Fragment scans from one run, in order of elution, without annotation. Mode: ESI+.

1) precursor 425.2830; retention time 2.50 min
211.144 100
183.149 62
169.133 43
215.140 35
197.128 33
310.218 12
212.146 10
216.145 9
170.140 7
86.093 7
129.112 7
229.149 7
184.156 6
289.016 6

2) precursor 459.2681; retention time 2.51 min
263.141 100
360.193 71
229.156 39
197.130 26
169.136 25
361.189 15
264.145 13
157.098 12
70.065 7
312.187 6
170.140 6
205.102 5
245.131 5
326.124 5

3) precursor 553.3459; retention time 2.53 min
229.157 100
212.105 38
440.251 20
325.188 18
211.145 16
183.150 15
309.148 14
230.159 13
326.177 11
343.199 10
267.137 9
184.109 7
195.077 7
239.142 7

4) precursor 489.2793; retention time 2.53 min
233.132 100
183.152 94
245.130 75
136.077 71
211.146 70
261.125 65
263.140 45
279.134 36
376.190 29
116.072 15
217.129 13
229.150 12
70.066 10
262.122 9

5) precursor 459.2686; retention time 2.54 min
263.140 100
360.194 80
169.134 23
197.128 18
264.142 16
70.068 14
361.195 11
126.058 7
195.112 7
213.122 6
166.088 5
98.055 4
284.174 4
348.184 4

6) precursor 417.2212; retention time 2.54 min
155.085 100
127.090 40
217.138 18
120.082 12
70.070 7
116.072 7
162.050 6
263.135 6
156.082 5
205.102 5
229.141 5
218.136 5
157.082 5
238.087 4

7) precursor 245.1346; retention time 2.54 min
154.075 100
120.082 39
153.067 36
172.109 20
103.059 18
98.059 17
121.084 15
173.108 11
218.136 11
155.081 10
171.106 9
217.136 8
70.070 7
119.065 7

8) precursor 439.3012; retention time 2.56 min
229.156 100
326.207 70
183.150 41
211.145 30
230.160 14
86.097 11
70.067 9
98.062 7
327.211 6
195.112 5
126.056 5
184.153 3
167.122 3
212.146 3

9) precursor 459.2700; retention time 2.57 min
263.140 100
360.192 63
169.133 30
197.129 25
361.195 13
264.142 12
70.067 8
166.090 5
98.061 3
229.144 3
348.195 3
265.139 3
126.059 2
246.140 2

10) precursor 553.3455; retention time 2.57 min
229.154 100
212.106 32
309.152 26
326.196 20
267.135 13
440.252 12
230.158 11
325.186 10
211.143 10
292.115 9
307.174 9
184.111 9
343.204 8
183.151 8

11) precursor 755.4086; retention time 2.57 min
229.156 100
212.102 77
440.248 60
230.157 18
184.108 17
441.250 17
226.115 16
472.237 15
213.104 10
527.243 10
309.155 9
316.146 8
355.162 6
413.203 6

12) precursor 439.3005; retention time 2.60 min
229.157 100
326.208 78
183.150 49
211.146 31
230.160 12
327.208 11
70.067 11
86.097 10
126.059 7
195.112 6
98.061 5
116.071 5
212.149 4
184.151 4

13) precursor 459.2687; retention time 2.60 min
263.140 100
360.193 69
169.135 48
197.130 25
361.198 13
264.143 11
70.066 9
195.110 6
98.060 5
153.137 3
362.200 3
348.185 3
213.127 3
126.057 2

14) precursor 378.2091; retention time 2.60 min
229.154 100
167.084 72
212.105 53
184.106 50
195.082 45
157.060 43
70.068 33
125.074 30
86.097 27
175.068 26
203.067 24
230.160 22
309.151 22
267.128 18

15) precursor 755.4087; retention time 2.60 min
229.156 100
440.251 60
212.104 57
441.249 15
184.109 15
230.159 13
316.149 8
309.150 8
213.105 7
167.083 6
527.246 6
195.075 5
423.222 5
343.200 5

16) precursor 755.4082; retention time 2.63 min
229.156 100
440.251 75
212.104 71
316.153 14
441.254 13
343.196 13
230.155 12
203.071 11
413.200 10
309.153 8
167.080 7
195.074 6
184.111 6
511.211 6

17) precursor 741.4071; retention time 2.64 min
512.288 100
230.116 85
337.222 62
484.292 56
365.220 54
513.289 37
155.083 31
302.152 29
252.134 24
229.149 21
188.143 20
594.332 19
217.138 19
211.140 19

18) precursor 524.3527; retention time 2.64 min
169.136 100
197.131 80
213.163 50
185.166 43
229.154 31
310.207 30
312.195 29
183.149 26
198.140 22
116.073 17
170.136 16
72.085 15
326.202 13
327.191 11

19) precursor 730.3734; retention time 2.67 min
244.167 100
217.136 26
226.155 21
488.286 19
340.135 19
147.111 17
245.167 14
129.104 8
459.207 6
487.199 5
391.230 5
167.085 5
341.135 4
70.066 3

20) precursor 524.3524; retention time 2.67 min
169.133 100
197.128 63
211.143 40
116.068 37
310.221 25
185.161 22
312.196 22
215.141 21
170.140 20
213.155 18
263.135 18
233.127 16
214.148 13
163.098 13

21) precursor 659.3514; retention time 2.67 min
344.184 100
227.104 32
199.106 24
169.098 21
229.121 17
217.135 16
245.127 15
345.188 15
316.167 14
141.108 12
120.078 9
211.142 9
588.297 8
326.193 8

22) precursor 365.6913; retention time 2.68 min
244.163 100
167.082 92
70.066 50
217.139 25
245.163 24
130.081 23
120.085 21
209.127 21
84.083 18
226.153 16
85.085 15
230.158 15
204.108 14
110.074 14

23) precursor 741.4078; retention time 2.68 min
230.115 100
484.298 82
365.219 77
337.223 75
183.152 72
155.082 69
512.286 37
211.142 28
245.132 26
485.301 25
513.286 25
366.213 22
252.140 22
594.332 22

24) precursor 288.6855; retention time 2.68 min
110.073 100
223.155 68
178.132 32
233.146 18
116.073 17
241.076 12
206.130 12
70.070 11
190.115 11
251.148 11
214.098 11
95.064 10
224.164 10
146.090 10

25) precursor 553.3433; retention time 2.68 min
229.156 100
326.208 93
228.136 14
230.157 13
439.193 11
86.093 11
201.126 10
227.103 9
200.146 9
183.118 9
212.113 8
70.067 8
357.216 7
327.204 7

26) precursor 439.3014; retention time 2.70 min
183.151 100
211.146 77
229.156 22
116.074 12
70.066 10
326.211 10
212.147 9
86.098 9
184.154 6
324.232 5
98.061 4

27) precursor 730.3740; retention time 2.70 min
244.168 100
217.133 24
226.153 18
340.133 18
245.166 13
488.288 13
147.113 11
459.208 7
487.202 7
341.133 6
167.087 6
129.104 5
218.136 4
130.087 4

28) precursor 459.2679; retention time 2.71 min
360.193 100
263.140 92
169.136 30
197.132 28
361.197 19
98.061 16
70.068 8
195.114 7
362.192 6
264.141 6
126.060 5
196.111 5
166.086 5
399.452 5

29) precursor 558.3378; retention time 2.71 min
360.192 100
263.139 97
361.195 19
264.142 12
171.149 10
195.117 8
199.144 8
229.151 7
126.060 6
116.075 5
213.122 4
342.173 3
98.061 3
166.084 3

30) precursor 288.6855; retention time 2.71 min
110.073 100
178.133 47
223.151 40
251.153 25
206.127 16
116.073 11
95.061 9
224.164 8
252.159 7
179.135 7
166.058 7
111.074 6
102.091 6
138.068 6

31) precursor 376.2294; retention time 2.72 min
229.156 100
120.083 43
230.156 16
210.079 14
121.086 12
211.152 12
152.082 9
169.094 9
99.067 9
371.169 9
257.108 8
217.131 8
219.116 8
96.058 7

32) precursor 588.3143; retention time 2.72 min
344.182 100
227.102 48
217.131 42
199.113 37
229.121 23
70.069 19
326.177 16
228.108 16
218.132 13
374.169 13
247.132 11
211.146 11
215.143 10
241.056 10

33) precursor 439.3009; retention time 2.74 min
183.150 100
211.146 83
229.157 32
86.098 16
326.210 14
212.148 11
98.062 11
70.068 10
184.155 10
116.074 9
230.160 6
255.173 5
324.233 4
167.156 4

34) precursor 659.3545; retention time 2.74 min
344.183 100
227.105 39
169.099 16
199.110 16
345.186 14
229.121 11
141.104 10
491.250 10
316.166 9
245.125 9
217.133 7
247.132 6
120.083 5
326.175 4

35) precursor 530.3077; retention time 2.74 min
229.157 100
155.083 25
383.226 24
245.129 15
127.088 13
230.159 12
217.134 10
286.174 10
302.150 6
70.067 5
183.149 5
240.174 5
218.138 4
393.211 4

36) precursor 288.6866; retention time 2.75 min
223.157 100
110.071 96
178.133 58
116.074 25
251.153 21
70.067 16
83.063 13
181.102 11
95.063 11
234.120 10
117.066 9
111.074 8
252.145 8
206.106 7

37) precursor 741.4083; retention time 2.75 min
230.114 100
512.286 96
484.290 77
365.219 50
337.228 46
513.289 41
183.152 38
245.128 24
155.083 23
252.139 22
217.140 18
399.198 18
231.119 16
485.300 16

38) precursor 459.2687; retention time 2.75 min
263.137 100
360.189 66
169.132 32
264.136 27
210.079 22
364.225 21
170.132 21
197.126 19
153.106 15
127.092 14
144.087 13
183.174 13
221.093 13
151.086 13

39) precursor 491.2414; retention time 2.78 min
245.131 100
376.167 86
201.104 81
217.137 75
229.104 68
120.083 47
104.056 45
263.142 43
377.176 29
116.074 25
360.187 24
136.084 23
202.110 23
218.134 20

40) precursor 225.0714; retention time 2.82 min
179.062 100
207.054 47
180.068 13
178.031 9
208.057 8
152.053 8
225.072 7
197.071 6
153.047 6
145.045 5
201.024 5
120.044 5
169.070 5
128.050 5

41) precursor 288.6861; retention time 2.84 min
110.072 100
223.155 80
178.136 71
70.064 20
251.152 18
116.072 15
95.063 14
93.042 9
179.134 7
206.128 6
86.095 6
224.146 5
166.124 5
164.085 5

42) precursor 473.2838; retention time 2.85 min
229.156 100
217.132 33
230.153 11
120.081 10
376.222 8
245.121 7
247.051 6
263.143 5
70.065 4
197.139 4
218.144 4
184.078 4
296.138 4
384.463 4

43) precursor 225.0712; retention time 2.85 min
179.061 100
207.059 44
180.064 13
152.048 9
181.079 8
208.061 7
153.047 7
171.056 5
197.068 4
188.073 4
129.105 4
170.051 4
210.130 4
81.037 3

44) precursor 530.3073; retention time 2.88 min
229.157 100
155.083 28
127.088 16
230.160 9
284.140 7
302.152 4
70.067 4
120.083 3
183.150 3
274.157 3
376.223 2
383.229 2
245.127 2
156.086 2

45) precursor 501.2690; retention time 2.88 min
230.115 100
337.224 45
183.150 43
213.086 40
155.083 33
233.127 27
217.134 25
136.078 24
261.121 24
245.131 20
252.134 19
329.189 16
390.179 13
365.216 12

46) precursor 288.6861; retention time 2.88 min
110.074 100
178.133 69
223.158 36
116.074 32
251.152 18
179.139 17
252.154 15
70.068 15
224.160 15
93.049 11
83.059 8
111.077 8
138.070 8
206.138 8

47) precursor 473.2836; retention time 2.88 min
229.154 100
217.135 38
230.159 16
322.680 12
263.143 10
245.124 9
316.187 9
121.086 8
203.117 8
178.138 8
233.127 8
259.167 8
120.086 7
241.105 7

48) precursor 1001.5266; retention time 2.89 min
337.225 100
594.326 69
365.219 67
230.116 47
1001.515 30
233.127 25
261.122 24
366.219 22
252.133 20
183.153 19
399.201 19
245.129 15
155.087 14
595.334 14

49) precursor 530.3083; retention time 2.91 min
229.156 100
155.083 30
127.089 15
230.159 12
284.138 5
302.150 4
120.082 4
183.148 3
70.067 3
274.156 3
217.134 3
156.086 3
376.219 3
245.130 2

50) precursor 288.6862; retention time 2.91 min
110.073 100
223.155 52
178.133 51
251.149 18
70.065 12
206.128 11
179.138 9
116.070 9
95.064 9
224.158 8
111.079 7
193.126 7
86.095 6
93.044 6

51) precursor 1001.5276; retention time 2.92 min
337.223 100
594.322 69
365.220 67
183.150 55
230.114 45
155.083 35
252.133 33
390.180 24
1001.515 21
233.130 18
772.401 17
120.078 16
261.126 16
595.335 14

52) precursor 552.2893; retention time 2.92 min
552.282 100
439.195 79
229.150 42
440.197 39
342.141 32
211.142 28
296.131 23
183.153 19
261.131 16
234.110 15
274.153 15
324.221 14
230.168 14
223.154 13

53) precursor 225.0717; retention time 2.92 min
179.062 100
207.058 67
180.065 31
225.069 10
152.047 9
208.065 6
170.059 5
169.073 5
196.078 4
171.055 4
154.041 4
101.037 3
130.040 3
197.067 3

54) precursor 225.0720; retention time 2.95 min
179.061 100
207.054 58
180.061 19
208.054 10
225.069 8
152.052 6
197.074 6
153.042 6
130.048 5
182.081 4
125.038 4
181.082 2

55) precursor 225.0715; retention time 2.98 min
179.063 100
207.055 41
208.061 11
152.049 9
180.062 8
171.064 5
170.064 4
197.076 4
196.979 4
178.028 3
175.967 3
168.060 3
172.071 3
181.085 3

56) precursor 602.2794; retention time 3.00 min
217.135 100
245.135 34
360.193 24
340.136 22
116.073 15
167.084 12
218.136 9
476.252 8
263.145 8
246.127 7
414.210 7
378.140 7
203.098 6
525.244 6

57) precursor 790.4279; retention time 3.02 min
383.229 100
229.156 94
286.179 35
233.129 30
261.125 22
384.233 18
155.084 16
408.192 15
530.296 14
217.134 14
136.076 13
252.133 9
230.155 9
245.131 9

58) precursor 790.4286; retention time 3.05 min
383.228 100
229.156 65
286.177 38
155.082 25
261.125 19
233.130 16
217.132 16
384.229 15
530.294 13
245.128 11
408.194 11
230.159 11
136.077 10
127.087 9

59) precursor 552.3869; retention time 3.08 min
229.155 100
211.144 55
183.150 35
230.160 9
324.230 8
70.065 6
212.146 5
306.228 4
440.305 3
184.151 3
342.242 3
130.048 3
197.066 2
541.789 2

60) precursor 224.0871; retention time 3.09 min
179.061 100
207.055 46
181.076 20
180.063 17
152.053 10
197.076 7
208.057 6
153.047 5
171.053 4
224.090 4
130.040 4
70.064 3
95.049 3
137.971 3

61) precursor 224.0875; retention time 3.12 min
179.062 100
207.057 36
180.063 23
152.051 8
181.074 7
208.058 7
153.053 6
197.073 4
182.079 4
171.051 3
170.062 3
178.048 2
129.043 2

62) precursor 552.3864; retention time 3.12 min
229.157 100
211.147 47
183.150 26
324.236 9
230.155 7
212.147 6
70.067 5
231.159 4
342.235 4
296.225 4
86.096 4
421.276 3
439.294 3
184.148 3

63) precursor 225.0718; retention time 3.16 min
179.063 100
207.060 43
153.046 17
180.064 16
178.034 12
208.074 12
170.057 10
209.053 10
75.025 8
152.050 7
129.048 6
125.046 5
171.053 5
128.053 5

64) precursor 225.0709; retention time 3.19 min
179.061 100
207.058 31
152.049 20
180.067 19
208.058 11
130.041 9
178.032 9
195.103 6
197.062 5
120.050 4
181.074 4
153.054 4
170.065 3
160.011 3

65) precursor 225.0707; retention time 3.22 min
179.061 100
207.055 37
180.061 27
152.050 21
208.061 18
178.036 16
153.046 14
120.049 12
170.065 9
128.057 7
225.071 7
171.064 6
184.099 6
223.183 5

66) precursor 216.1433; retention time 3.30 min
159.068 100
160.075 11
158.066 9
172.082 9
186.058 7
173.088 5
188.102 5

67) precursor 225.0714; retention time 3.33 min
179.061 100
207.057 47
180.061 16
208.057 9
153.045 6
130.042 6
197.075 5
181.071 4
170.065 4
152.054 4
120.050 3
159.077 2
178.035 2

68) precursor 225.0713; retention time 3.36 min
179.061 100
207.055 52
180.063 25
208.056 9
152.048 9
225.068 8
153.045 6
197.074 6
171.053 3
128.052 2
198.073 2

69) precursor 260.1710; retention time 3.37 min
175.063 100
159.065 33
176.069 25
188.073 22
147.069 19
146.063 12
172.078 11
258.155 11
162.058 10
201.078 7
199.094 6
200.107 6
242.146 6
120.050 5

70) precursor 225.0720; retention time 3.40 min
179.061 100
207.056 36
180.065 18
152.051 15
208.058 10
197.072 5
153.047 3
170.063 3
171.053 3
130.041 2

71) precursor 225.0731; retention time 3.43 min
179.062 100
207.057 51
180.063 19
152.051 13
208.060 7
153.047 6
197.073 4
170.061 3
171.056 3

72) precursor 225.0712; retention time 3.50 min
179.059 100
207.053 31
208.063 16
180.063 9
171.940 9
154.077 6
171.052 6
181.085 6
152.050 5
130.041 5
129.054 4
184.125 4

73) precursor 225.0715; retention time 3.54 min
179.059 100
207.054 15
180.066 10
210.125 9
168.084 9
208.060 8
152.059 8
171.064 8
183.072 8
184.080 8
181.076 6
185.095 6

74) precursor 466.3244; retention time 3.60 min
337.256 100
412.284 78
227.151 46
209.133 44
319.240 41
199.147 35
213.167 24
157.107 21
338.256 20
223.152 16
171.122 16
210.140 16
225.157 13
310.264 13

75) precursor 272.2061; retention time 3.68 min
272.204 100
159.068 81
270.186 75
184.076 38
172.077 36
185.081 31
130.063 26
198.089 18
147.072 17
168.085 14
146.078 10
154.062 9
214.089 8
186.094 8

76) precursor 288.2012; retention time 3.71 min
159.072 100
286.183 97
270.185 73
146.059 64
175.067 62
162.055 58
184.079 49
174.053 44
185.078 38
198.091 38
158.058 31
172.077 30
271.183 28
202.102 26

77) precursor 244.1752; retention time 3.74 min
159.067 100
172.077 15
184.077 14
242.152 12
173.084 9
160.071 6
185.082 6
144.040 4
186.077 4
162.062 4
170.056 3
187.129 3
146.065 3
92.047 3

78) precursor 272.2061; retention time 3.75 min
184.076 100
159.068 73
270.189 56
175.062 43
172.078 41
185.082 40
168.084 19
198.097 18
240.136 12
147.066 12
186.100 9
160.071 9
174.078 8
169.085 8

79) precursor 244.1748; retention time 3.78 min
244.172 100
159.068 58
172.076 28
242.153 10
160.074 9
186.093 7
173.080 6
198.088 6
175.064 4
185.084 4
158.060 4
184.077 3
101.037 2
120.050 2

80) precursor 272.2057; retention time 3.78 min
270.187 100
172.078 61
184.077 59
159.066 58
185.080 58
160.072 27
188.072 22
186.089 14
170.056 13
183.071 11
91.053 10
99.048 10
145.052 9
162.057 9

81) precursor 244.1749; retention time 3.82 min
159.069 100
172.076 74
184.077 28
173.078 24
160.076 22
242.153 21
185.077 16
146.059 12
175.059 12
186.094 7
212.106 6
130.062 6
183.071 6
168.084 5

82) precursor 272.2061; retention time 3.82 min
270.185 100
159.070 68
172.076 47
184.078 43
160.069 24
185.084 21
188.081 13
186.085 13
132.076 9
158.058 8
166.066 8
147.070 8
175.062 8
194.134 8

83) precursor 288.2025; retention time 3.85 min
270.185 100
159.067 66
271.186 31
172.076 28
286.186 19
160.077 16
186.065 15
198.091 12
185.080 12
175.063 9
188.068 8
228.137 6
184.070 6
146.064 4

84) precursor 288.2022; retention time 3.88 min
175.064 100
286.179 81
159.069 67
198.089 59
184.072 54
172.079 45
188.072 39
186.087 38
144.048 25
270.185 22
160.071 20
139.059 19
213.110 18
163.053 18

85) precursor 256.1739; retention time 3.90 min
198.092 100
184.076 62
146.061 54
158.059 40
159.066 38
186.061 36
183.068 34
175.058 26
188.071 23
197.085 19
212.110 19
185.076 16
172.079 16
167.078 15

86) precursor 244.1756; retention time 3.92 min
159.069 100
184.075 57
172.076 48
242.153 33
185.080 27
160.072 9
173.079 6
175.066 5
130.069 4
158.063 4
168.086 4
186.070 4
183.061 3
146.059 3

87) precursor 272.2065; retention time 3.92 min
270.185 100
159.068 95
184.077 45
172.076 43
185.082 30
186.088 24
173.080 16
160.076 13
199.097 9
175.066 8
188.070 8
169.080 6
145.052 5
183.066 5

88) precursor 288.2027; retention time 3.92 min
286.180 100
159.071 92
184.074 56
172.075 49
175.064 49
186.054 41
162.057 31
188.074 30
198.094 22
146.059 20
199.093 20
158.060 18
241.135 16
270.178 16

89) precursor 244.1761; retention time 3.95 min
159.069 100
172.076 22
160.072 11
173.081 8
242.154 6
184.076 5
130.066 3
185.077 2

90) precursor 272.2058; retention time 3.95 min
270.186 100
159.070 82
184.074 67
185.082 54
172.076 47
186.089 28
168.077 17
175.062 9
160.075 8
198.095 8
188.068 7
173.087 6
187.060 6
212.199 6

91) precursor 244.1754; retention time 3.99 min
159.070 100
172.076 50
186.054 24
160.073 16
173.083 10
185.069 6
158.063 6
148.962 5
242.152 5
105.035 4
118.061 4
131.075 4
132.047 4
130.065 4

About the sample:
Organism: Pseudomonas aeruginosa
Instrument: microTOF LC
Strain: PA14
Extract: ethyl acetate/methanol
Genotype: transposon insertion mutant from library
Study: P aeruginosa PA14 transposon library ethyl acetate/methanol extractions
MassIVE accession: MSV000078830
